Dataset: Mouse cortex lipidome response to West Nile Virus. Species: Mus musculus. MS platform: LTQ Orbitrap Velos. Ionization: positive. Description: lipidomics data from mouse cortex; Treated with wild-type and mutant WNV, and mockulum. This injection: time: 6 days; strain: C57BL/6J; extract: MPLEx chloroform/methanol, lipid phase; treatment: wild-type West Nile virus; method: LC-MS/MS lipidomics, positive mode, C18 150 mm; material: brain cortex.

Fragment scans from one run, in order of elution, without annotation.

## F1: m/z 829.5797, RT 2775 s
msms <- data.frame(x = c(184.073, 219.174, 185.076, 178.971, 742.451, 486.210, 125.000, 824.951, 633.770, 764.536, 829.582, 616.542, 362.131, 746.459, 221.170, 225.284, 95.072, 728.017, 292.914, 166.889),
  rel = c(100, 50, 10, 6, 6, 6, 5, 5, 4, 4, 4, 4, 4, 4, 4, 4, 4, 4, 4, 3))

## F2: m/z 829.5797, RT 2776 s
msms <- data.frame(x = c(673.621, 742.478, 811.553, 731.564, 770.477, 741.548, 769.443, 784.968, 467.160, 800.614, 786.586, 520.986, 623.617, 646.586, 184.021, 548.249, 675.153, 645.876, 787.473, 726.539, 624.635, 543.588),
  rel = c(100, 95, 47, 26, 19, 14, 10, 9, 9, 9, 9, 9, 8, 8, 8, 7, 7, 7, 6, 5, 5, 5))

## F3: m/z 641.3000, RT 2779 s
msms <- data.frame(x = c(633.412, 623.715, 609.660, 507.777, 605.394, 280.953, 357.192, 172.164, 398.249),
  rel = c(100, 92, 60, 50, 44, 43, 39, 37, 25))

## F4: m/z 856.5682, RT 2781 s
msms <- data.frame(x = c(183.991, 671.524, 769.474, 184.966, 649.535, 207.975, 185.971, 758.632, 689.629),
  rel = c(100, 95, 51, 20, 17, 8, 8, 8, 4))

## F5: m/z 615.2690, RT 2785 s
msms <- data.frame(x = c(598.340, 239.168, 597.691, 342.019, 240.221, 570.401, 339.992, 241.184, 596.220, 569.567, 341.086, 221.119),
  rel = c(100, 29, 25, 10, 9, 8, 8, 6, 5, 4, 3, 2))

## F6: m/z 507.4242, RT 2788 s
msms <- data.frame(x = c(489.546, 490.377, 424.204, 410.490, 417.514, 471.710, 419.393, 420.351, 195.080, 383.830, 451.445, 280.261, 281.174, 283.066, 472.458),
  rel = c(100, 91, 54, 36, 32, 31, 29, 26, 22, 22, 21, 19, 17, 13, 4))

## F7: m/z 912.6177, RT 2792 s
msms <- data.frame(x = c(727.629, 853.441, 652.558, 729.366, 577.585, 894.757, 814.765, 825.555, 827.588, 726.532, 854.608, 297.316, 895.692, 287.020, 783.530, 725.619, 771.481, 880.925, 801.497, 630.249, 651.616, 670.467),
  rel = c(100, 51, 37, 36, 34, 33, 28, 24, 23, 21, 17, 15, 13, 10, 9, 9, 9, 8, 8, 8, 8, 8))

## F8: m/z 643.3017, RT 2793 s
msms <- data.frame(x = c(625.557, 437.363, 538.408, 523.706, 615.395, 195.088, 258.309, 565.566, 299.170),
  rel = c(100, 82, 76, 66, 46, 34, 21, 15, 12))

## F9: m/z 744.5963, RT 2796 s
msms <- data.frame(x = c(561.503, 184.073, 685.498, 146.981, 560.501, 264.266, 448.001, 510.692, 641.797, 626.492, 118.858, 204.161, 539.070, 441.846, 539.007, 166.921, 498.473),
  rel = c(100, 56, 27, 21, 16, 14, 7, 7, 7, 7, 6, 6, 6, 6, 6, 6, 5))

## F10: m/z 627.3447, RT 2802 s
msms <- data.frame(x = c(341.225, 342.340, 343.260, 340.330, 339.374, 269.265, 268.326, 267.195, 145.164, 212.138, 185.173, 344.219, 201.242, 397.339, 147.028, 174.135, 334.335, 199.047, 158.068),
  rel = c(100, 90, 47, 33, 26, 8, 5, 3, 3, 3, 3, 3, 3, 3, 2, 2, 2, 2, 2))

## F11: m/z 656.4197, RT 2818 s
msms <- data.frame(x = c(499.238, 555.301, 611.364, 443.176),
  rel = c(100, 66, 15, 6))

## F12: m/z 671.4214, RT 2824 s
msms <- data.frame(x = c(612.391, 654.390, 653.434, 613.391, 311.302, 385.308, 573.681, 611.477, 312.265, 626.486, 545.674, 387.282, 187.079, 343.231, 388.327, 565.094, 225.011, 569.572, 431.374, 430.496, 510.473, 529.935),
  rel = c(100, 79, 75, 49, 49, 40, 37, 22, 22, 20, 12, 12, 12, 10, 10, 10, 9, 8, 8, 8, 8, 8))

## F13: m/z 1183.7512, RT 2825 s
msms <- data.frame(x = c(1165.883, 1147.780, 1123.751, 1172.686, 1151.873, 799.447, 972.040, 733.697, 434.301, 1156.833, 753.011, 548.225, 1104.217, 1161.661, 998.707, 1047.896, 886.642, 633.345, 730.805, 487.312, 501.577, 1140.033),
  rel = c(100, 37, 22, 18, 17, 16, 16, 16, 15, 13, 12, 12, 12, 11, 11, 10, 10, 10, 9, 9, 8, 8))

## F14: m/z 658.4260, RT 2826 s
msms <- data.frame(x = c(501.245, 500.242, 557.307, 556.305, 613.370, 499.239, 444.180, 445.182),
  rel = c(100, 61, 53, 18, 10, 9, 6, 6))

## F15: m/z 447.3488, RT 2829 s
msms <- data.frame(x = c(289.112, 141.074, 307.180, 148.960, 85.090, 99.082, 288.334, 429.383),
  rel = c(100, 57, 27, 14, 11, 11, 10, 3))

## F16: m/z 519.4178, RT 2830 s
msms <- data.frame(x = c(462.030, 352.332, 413.178, 376.922, 487.494, 500.446, 261.261, 501.949, 423.491, 501.310, 351.348),
  rel = c(100, 71, 64, 56, 55, 45, 33, 32, 27, 26, 20))

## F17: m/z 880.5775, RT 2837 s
msms <- data.frame(x = c(183.991, 552.276, 793.527, 695.541, 553.338, 373.239, 837.544, 530.306, 487.301, 570.479, 736.628, 735.610, 862.741, 550.406),
  rel = c(100, 52, 21, 7, 6, 6, 5, 5, 4, 4, 3, 2, 2, 2))

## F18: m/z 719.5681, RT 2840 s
msms <- data.frame(x = c(183.985, 701.618, 595.537),
  rel = c(100, 19, 2))

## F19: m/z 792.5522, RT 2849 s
msms <- data.frame(x = c(184.067, 651.805, 385.194, 733.626, 732.561, 524.304, 577.007, 510.219, 775.668, 509.279, 774.569, 283.093, 568.582),
  rel = c(100, 8, 7, 7, 7, 6, 6, 5, 5, 4, 4, 4, 3))

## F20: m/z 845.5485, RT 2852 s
msms <- data.frame(x = c(585.513, 503.581, 660.650, 521.557, 264.257, 505.327, 265.194, 520.695, 502.576, 586.504, 559.344, 659.859, 758.588, 461.337, 827.654, 683.173, 269.189, 638.701),
  rel = c(100, 13, 11, 9, 8, 6, 5, 5, 5, 5, 4, 4, 4, 4, 3, 3, 3, 3))

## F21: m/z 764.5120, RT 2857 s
msms <- data.frame(x = c(623.494, 622.499, 746.630, 621.596, 364.366, 401.250, 666.733),
  rel = c(100, 11, 11, 9, 4, 2, 2))

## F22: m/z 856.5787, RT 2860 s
msms <- data.frame(x = c(671.575, 287.006, 769.630, 184.071, 758.740, 649.631, 287.963, 207.973, 528.462, 600.251, 608.529, 797.690, 682.357, 838.628, 687.545, 768.492, 837.686, 771.815, 796.521, 755.779, 592.525, 767.525),
  rel = c(100, 78, 61, 58, 15, 11, 10, 9, 5, 5, 5, 5, 4, 4, 4, 4, 3, 3, 3, 3, 3, 3))

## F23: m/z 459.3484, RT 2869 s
msms <- data.frame(x = c(442.301, 376.267, 459.349, 206.036, 443.306, 170.025, 320.364, 377.288, 254.322),
  rel = c(100, 42, 33, 18, 13, 7, 4, 3, 2))

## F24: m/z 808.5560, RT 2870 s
msms <- data.frame(x = c(184.073, 207.997, 185.076, 623.486, 723.932, 763.994, 511.962, 124.995, 246.720, 657.328, 324.945, 244.310, 304.821, 433.463, 190.014, 600.613, 112.882, 271.320, 227.264),
  rel = c(100, 17, 16, 6, 6, 5, 5, 5, 5, 5, 5, 5, 5, 5, 4, 4, 4, 4, 4))

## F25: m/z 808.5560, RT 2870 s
msms <- data.frame(x = c(623.546, 667.619, 790.513, 184.110, 721.552, 601.537, 597.596, 522.231, 710.578, 767.052, 636.367, 208.031, 490.354, 213.218, 791.784, 765.561, 375.282, 627.611, 186.018, 646.788, 482.264, 634.695),
  rel = c(100, 36, 28, 25, 25, 24, 11, 10, 9, 8, 8, 7, 7, 7, 6, 6, 5, 5, 5, 5, 4, 4))

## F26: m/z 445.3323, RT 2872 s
msms <- data.frame(x = c(428.282, 362.210, 205.981, 170.114, 429.169, 306.271, 242.195, 240.269),
  rel = c(100, 53, 23, 7, 5, 4, 3, 3))

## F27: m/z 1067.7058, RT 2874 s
msms <- data.frame(x = c(1049.839, 1009.709, 461.229, 431.363, 445.203, 433.249, 724.264, 1008.577, 426.367, 973.731, 1005.754, 392.213, 1039.814, 271.207, 817.853, 984.702, 1032.738, 637.651, 586.558, 444.324, 265.208, 757.560),
  rel = c(100, 45, 39, 32, 29, 19, 18, 17, 16, 16, 15, 15, 15, 14, 14, 14, 13, 13, 12, 12, 11, 11))

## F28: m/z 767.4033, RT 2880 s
msms <- data.frame(x = c(626.681, 625.956, 487.504, 527.344, 708.345, 757.271, 500.419, 570.511, 643.498, 461.059, 341.364, 600.860, 751.748, 393.446, 598.886, 419.280, 707.630),
  rel = c(100, 47, 18, 15, 15, 13, 12, 11, 8, 8, 7, 6, 6, 5, 4, 3, 2))

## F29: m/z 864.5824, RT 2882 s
msms <- data.frame(x = c(184.002, 784.563, 258.040, 607.528, 846.704, 763.618, 681.616, 806.483, 805.481, 679.564, 505.288, 713.497, 819.821, 804.464, 847.814, 766.592, 624.473, 845.740, 792.141, 676.715, 809.511, 584.404),
  rel = c(100, 70, 46, 33, 32, 21, 20, 18, 13, 13, 12, 11, 11, 10, 10, 9, 8, 8, 7, 7, 7, 7))

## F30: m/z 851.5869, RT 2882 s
msms <- data.frame(x = c(102.055, 184.073, 279.268, 732.575, 772.569, 93.070, 95.085, 324.287, 821.598, 185.077, 728.574, 121.101, 514.609, 342.671, 321.152, 194.979, 676.732, 746.011, 91.053, 463.674, 126.938),
  rel = c(100, 34, 10, 10, 7, 4, 4, 4, 3, 3, 3, 2, 2, 2, 2, 2, 2, 2, 2, 2, 2))

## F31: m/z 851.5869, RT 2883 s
msms <- data.frame(x = c(607.516, 806.486, 324.266, 566.312, 385.310, 732.722, 496.351, 833.694, 666.689, 465.329, 608.197, 184.077, 772.669),
  rel = c(100, 27, 25, 25, 16, 11, 7, 6, 5, 3, 3, 2, 2))

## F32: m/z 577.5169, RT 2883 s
msms <- data.frame(x = c(577.512, 265.171, 239.131, 321.225, 503.472, 247.166, 559.559, 137.015, 134.993, 151.053, 163.122, 123.029, 221.139, 165.139, 149.043, 303.192, 191.145, 120.970, 521.523, 558.546, 177.140, 179.167),
  rel = c(100, 42, 20, 16, 9, 7, 4, 3, 3, 2, 2, 2, 2, 2, 2, 2, 2, 1, 1, 1, 1, 1))

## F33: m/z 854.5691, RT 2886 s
msms <- data.frame(x = c(183.965, 795.510, 767.470, 836.833, 671.383, 837.869, 794.505, 734.644, 756.481, 669.565, 594.569, 630.245, 822.706, 774.620, 768.665, 718.003, 465.251, 714.312, 796.136, 598.514),
  rel = c(100, 45, 40, 18, 12, 11, 11, 9, 6, 6, 5, 5, 4, 4, 4, 4, 4, 3, 3, 3))

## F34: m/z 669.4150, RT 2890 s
msms <- data.frame(x = c(499.238, 555.300, 500.245, 556.302, 611.364, 610.642, 331.134, 474.179, 443.175, 256.162, 650.309, 188.962, 128.851, 514.067),
  rel = c(100, 93, 24, 22, 20, 7, 7, 7, 7, 6, 6, 6, 6, 5))

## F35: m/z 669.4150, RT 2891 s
msms <- data.frame(x = c(611.447, 651.573, 624.421, 652.531, 571.549, 606.694, 623.611, 586.526, 296.014, 283.227, 212.759, 633.501, 352.434, 295.230, 471.528, 531.642, 326.734, 340.342, 610.495, 431.358),
  rel = c(100, 18, 11, 10, 10, 6, 5, 4, 3, 3, 3, 3, 3, 3, 2, 2, 2, 2, 2, 2))

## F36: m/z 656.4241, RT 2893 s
msms <- data.frame(x = c(499.239, 555.302, 611.364, 443.176),
  rel = c(100, 71, 17, 5))

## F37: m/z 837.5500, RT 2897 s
msms <- data.frame(x = c(696.424, 657.469, 607.555, 781.511, 787.630, 819.598, 605.469, 646.432, 652.550, 402.310, 582.552, 779.572, 599.447, 494.205, 794.657, 185.027, 581.494, 764.681),
  rel = c(100, 94, 63, 59, 51, 48, 46, 38, 36, 35, 35, 34, 32, 29, 26, 24, 17, 8))

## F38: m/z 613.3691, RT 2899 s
msms <- data.frame(x = c(501.245, 500.243, 557.308, 445.183, 444.180, 499.240, 556.305, 443.177),
  rel = c(100, 47, 17, 15, 12, 5, 3, 2))

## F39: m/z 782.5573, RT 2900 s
msms <- data.frame(x = c(183.952, 184.951, 185.960),
  rel = c(100, 26, 10))

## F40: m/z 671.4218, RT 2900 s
msms <- data.frame(x = c(385.312, 612.390, 269.148, 653.501, 613.514, 654.515, 608.581, 203.096, 439.307, 607.630, 611.360, 231.135, 183.145, 172.959, 386.472, 375.394, 171.127, 199.063, 159.076, 211.156, 610.542),
  rel = c(100, 28, 10, 9, 8, 7, 5, 4, 3, 3, 3, 3, 3, 3, 3, 3, 3, 3, 2, 2, 2))

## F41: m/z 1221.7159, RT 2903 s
msms <- data.frame(x = c(611.427, 555.319, 599.471, 499.342, 635.279, 1108.617, 581.437, 981.656, 1204.232, 571.423, 1189.852, 1178.918, 930.888, 556.760, 645.857, 598.515, 508.376, 652.366, 647.352, 1050.729, 880.529),
  rel = c(100, 29, 10, 8, 5, 5, 5, 4, 4, 4, 4, 4, 3, 3, 3, 3, 3, 3, 3, 3, 2))

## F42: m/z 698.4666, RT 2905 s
msms <- data.frame(x = c(611.362, 680.621, 653.337, 600.546, 612.214, 663.810, 471.296, 640.530),
  rel = c(100, 22, 8, 6, 3, 2, 2, 2))

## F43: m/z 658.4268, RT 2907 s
msms <- data.frame(x = c(613.474, 612.504, 640.433),
  rel = c(100, 13, 3))

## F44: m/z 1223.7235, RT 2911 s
msms <- data.frame(x = c(612.361, 613.475, 611.394, 499.300, 500.344, 556.397, 555.464, 557.313, 501.181, 1205.804, 601.331, 444.426, 443.200, 573.554, 783.878, 600.608, 617.328, 967.735, 850.663, 615.556, 810.738, 589.359),
  rel = c(100, 53, 48, 30, 29, 28, 18, 16, 15, 14, 6, 5, 4, 4, 3, 3, 3, 3, 2, 2, 2, 2))

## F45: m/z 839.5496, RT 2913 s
msms <- data.frame(x = c(654.596, 652.582, 653.604, 741.620, 821.579, 839.560, 651.561, 811.576, 655.573, 341.369),
  rel = c(100, 34, 29, 17, 5, 4, 3, 2, 2, 2))

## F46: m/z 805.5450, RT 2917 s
msms <- data.frame(x = c(787.666, 651.549, 788.657, 750.451, 629.610, 267.332, 387.198, 311.184, 184.126, 599.705, 239.154, 464.233),
  rel = c(100, 97, 75, 43, 36, 33, 32, 23, 21, 15, 14, 14))

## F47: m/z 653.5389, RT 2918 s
msms <- data.frame(x = c(342.275, 341.277, 343.277, 368.235, 169.059, 267.202, 171.067, 367.340, 268.199, 201.109, 183.077, 173.093, 199.070, 185.084, 213.087, 197.078, 159.083, 145.045, 211.114, 294.169, 157.044, 155.069),
  rel = c(100, 87, 25, 18, 12, 12, 11, 11, 11, 10, 10, 10, 9, 9, 9, 9, 9, 9, 9, 8, 8, 8))

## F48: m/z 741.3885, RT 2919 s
msms <- data.frame(x = c(560.694, 678.404, 724.406, 722.697, 561.663, 599.653, 578.689, 600.535, 643.436, 723.645, 184.012, 681.540, 562.568, 695.632, 646.288, 500.454, 616.475, 604.751, 682.479, 642.575, 581.452, 557.485),
  rel = c(100, 81, 61, 51, 48, 40, 37, 31, 30, 26, 25, 17, 17, 14, 14, 13, 12, 12, 11, 10, 10, 9))

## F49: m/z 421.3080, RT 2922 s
msms <- data.frame(x = c(154.926, 267.208, 403.418),
  rel = c(100, 31, 13))

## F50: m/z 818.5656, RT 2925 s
msms <- data.frame(x = c(184.080, 354.382, 552.460, 800.405, 720.868, 296.137, 443.532, 681.675, 563.017, 573.043),
  rel = c(100, 82, 46, 34, 30, 29, 27, 16, 6, 5))

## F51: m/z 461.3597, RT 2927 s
msms <- data.frame(x = c(289.292, 303.247, 444.359, 99.079, 307.219, 85.116, 155.200, 384.126, 443.477, 224.135, 383.395, 321.656, 181.099, 345.218, 163.118, 419.383, 234.201, 167.150),
  rel = c(100, 46, 27, 26, 18, 18, 14, 12, 12, 11, 9, 8, 8, 7, 7, 7, 6, 6))

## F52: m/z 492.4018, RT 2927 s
msms <- data.frame(x = c(284.294, 181.059, 127.012, 209.053, 149.023, 222.084, 282.279, 474.332, 179.062, 207.057, 95.087, 180.064, 141.133, 165.027, 111.848, 263.868, 140.063, 163.138, 220.195, 366.283),
  rel = c(100, 62, 60, 46, 34, 26, 15, 13, 9, 6, 6, 5, 5, 5, 4, 4, 4, 4, 4, 4))

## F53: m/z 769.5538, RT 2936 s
msms <- data.frame(x = c(184.065, 552.424, 689.585, 645.570, 185.186, 671.622, 741.888, 429.048, 752.019),
  rel = c(100, 23, 22, 21, 19, 9, 8, 6, 3))

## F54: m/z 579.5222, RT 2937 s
msms <- data.frame(x = c(267.316, 239.042, 505.503, 266.239, 265.232, 558.016, 295.243, 324.135, 385.180, 309.312, 322.363, 241.226, 467.415, 230.273, 220.214, 240.173, 149.039, 235.011, 165.088, 177.160, 125.044, 282.016),
  rel = c(100, 80, 37, 37, 36, 35, 32, 30, 25, 25, 24, 22, 21, 20, 20, 19, 19, 18, 16, 11, 7, 6))

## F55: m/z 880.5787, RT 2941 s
msms <- data.frame(x = c(183.993, 793.548, 794.770, 496.365, 862.385, 510.288, 677.535, 582.595, 540.339, 756.347, 767.719),
  rel = c(100, 52, 42, 18, 13, 10, 8, 7, 6, 5, 4))

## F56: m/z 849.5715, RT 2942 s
msms <- data.frame(x = c(664.632, 184.078, 649.575, 789.759, 751.629, 651.523, 255.300, 831.622, 804.450, 341.251, 813.707, 762.696, 786.613, 663.515, 342.267, 524.561, 330.158, 595.618),
  rel = c(100, 54, 50, 45, 43, 27, 25, 25, 19, 19, 18, 17, 14, 11, 9, 8, 6, 5))

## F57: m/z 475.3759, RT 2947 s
msms <- data.frame(x = c(264.911, 251.091, 304.251),
  rel = c(100, 49, 21))

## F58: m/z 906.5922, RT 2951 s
msms <- data.frame(x = c(184.043, 769.838, 640.470, 734.955, 651.568, 429.136, 848.596, 300.882, 721.533, 875.227, 323.185, 503.353, 889.524, 775.779, 385.121, 429.751, 846.455, 271.977, 596.667, 331.169, 888.866, 863.463),
  rel = c(100, 23, 15, 10, 10, 9, 8, 8, 8, 6, 6, 4, 4, 4, 3, 3, 3, 3, 3, 3, 2, 2))

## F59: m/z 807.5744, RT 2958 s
msms <- data.frame(x = c(184.004, 709.665, 525.165, 249.100, 523.470, 522.721, 560.519, 670.316, 648.437, 667.380),
  rel = c(100, 9, 9, 7, 7, 6, 5, 4, 4, 3))

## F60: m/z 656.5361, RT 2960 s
msms <- data.frame(x = c(611.437, 638.547, 593.589, 341.246, 610.613, 644.557, 639.753, 612.715, 345.334, 471.382, 559.697, 344.274, 511.539),
  rel = c(100, 13, 9, 6, 5, 5, 4, 4, 3, 3, 2, 2, 2))
